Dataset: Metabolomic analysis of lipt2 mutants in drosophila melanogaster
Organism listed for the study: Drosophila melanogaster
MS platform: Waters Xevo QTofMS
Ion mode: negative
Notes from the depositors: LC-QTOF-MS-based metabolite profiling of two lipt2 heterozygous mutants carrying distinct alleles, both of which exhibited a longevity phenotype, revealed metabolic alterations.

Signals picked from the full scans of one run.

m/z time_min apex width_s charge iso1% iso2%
373.269 11.22 8.1e0 6 - - -
143.027 11.23 7.1e0 8 - - -
113.990 11.23 3.0e0 5 - - -
223.021 11.24 9.1e0 13 - - -
60.018 11.24 8.1e0 10 - - -
102.957 11.27 4.4e0 6 - - -
188.979 11.28 6.8e0 6 - - -
397.312 11.29 1.4e1 4 - - -
59.809 11.30 3.0e0 5 - - -
89.022 11.35 1.0e1 8 - - -
105.017 11.35 8.1e0 12 - - -
104.951 11.35 3.0e0 7 - - -
125.043 11.36 6.1e0 5 - - -
227.099 11.37 6.1e0 6 - - -
128.008 11.41 4.1e0 4 - - -
70.948 11.41 3.0e0 8 - - -
60.016 11.48 1.1e1 13 - - -
102.956 11.50 7.5e0 8 - - -
87.042 11.50 6.1e0 6 - - -
188.971 11.51 8.1e0 6 - - -
341.108 11.51 3.0e0 5 - - -
118.922 11.51 3.0e0 6 - - -
128.004 11.52 9.1e0 8 - - -
240.969 11.52 4.1e0 7 - - -
208.996 11.55 5.1e0 6 - - -
89.024 11.56 1.1e1 10 - - -
155.072 11.56 9.2e0 10 - - -
60.021 11.57 1.1e1 4 - - -
244.158 11.57 5.1e0 6 - - -
109.036 11.57 2.0e0 7 - - -
87.047 11.58 4.1e0 7 - - -
60.014 11.62 8.0e0 4 - - -
168.992 11.63 9.1e0 4 - - -
130.944 11.63 3.0e0 7 - - -
170.079 11.64 3.0e0 6 - - -
72.942 11.64 3.0e0 7 - - -
128.007 11.65 7.9e0 7 - - -
240.970 11.65 3.0e0 5 - - -
130.944 11.66 3.0e0 7 - - -
70.946 11.69 4.1e0 10 - - -
96.960 11.70 6.8e0 10 - - -
158.988 11.72 1.0e1 11 - - -
212.984 11.72 1.0e1 8 - - -
155.068 11.72 7.1e0 10 - - -
105.020 11.72 4.1e0 8 - - -
59.741 11.72 3.0e0 8 - - -
61.013 11.74 3.0e0 6 - - -
315.135 11.77 7.1e0 4 - - -
102.956 11.77 7.1e0 17 - - -
209.008 11.79 6.8e0 10 - - -
89.025 11.80 1.1e1 8 - - -
60.017 11.80 8.1e0 17 - - -
155.069 11.81 9.1e0 13 - - -
87.044 11.81 8.1e0 6 - - -
284.996 11.81 4.1e0 7 - - -
129.007 11.81 2.0e0 11 - - -
241.156 11.84 1.0e1 6 - - -
128.002 11.84 7.5e0 6 - - -
87.039 11.84 4.1e0 10 - - -
89.021 11.85 8.1e0 8 - - -
105.021 11.85 5.1e0 5 - - -
169.047 11.85 4.1e0 8 - - -
128.955 11.86 1.0e1 8 - - -
59.962 11.86 3.0e0 5 - - -
61.018 11.86 3.0e0 5 - - -
244.156 11.87 6.4e0 5 - - -
91.004 11.87 5.1e0 5 - - -
103.037 11.87 3.0e0 10 - - -
183.104 11.88 6.1e0 5 - - -
170.078 11.88 3.2e0 6 - - -
305.030 11.91 4.1e0 4 - - -
188.971 11.92 8.1e0 3 - - -
128.002 11.92 6.1e0 9 - - -
168.987 11.93 9.1e0 7 - - -
128.961 11.95 1.5e1 11 - - -
182.979 11.97 5.1e0 9 - - -
143.069 11.98 4.1e0 4 - - -
60.018 11.99 9.1e0 11 - - -
224.129 12.02 5.1e0 7 - - -
89.024 12.04 1.0e1 16 - - -
212.978 12.04 7.1e0 3 - - -
87.044 12.04 5.4e0 4 - - -
158.996 12.05 8.1e0 4 - - -
105.015 12.05 5.1e0 16 - - -
142.779 12.05 2.0e0 9 - - -
102.947 12.06 6.1e0 8 - - -
239.065 12.09 6.1e0 3 - - -
155.069 12.11 6.1e0 4 - - -
70.945 12.12 5.9e0 6 - - -
170.083 12.14 5.1e0 7 - - -
209.000 12.15 4.1e0 4 - - -
73.030 12.15 2.0e0 5 - - -
128.001 12.16 7.1e0 4 - - -
369.275 12.16 4.1e0 6 - - -
89.026 12.18 1.3e1 8 - - -
129.975 12.18 4.1e0 13 - - -
155.072 12.19 1.1e1 6 - - -
60.119 12.19 3.0e0 6 - - -
102.954 12.20 8.1e0 6 - - -
128.006 12.20 6.2e0 4 - - -
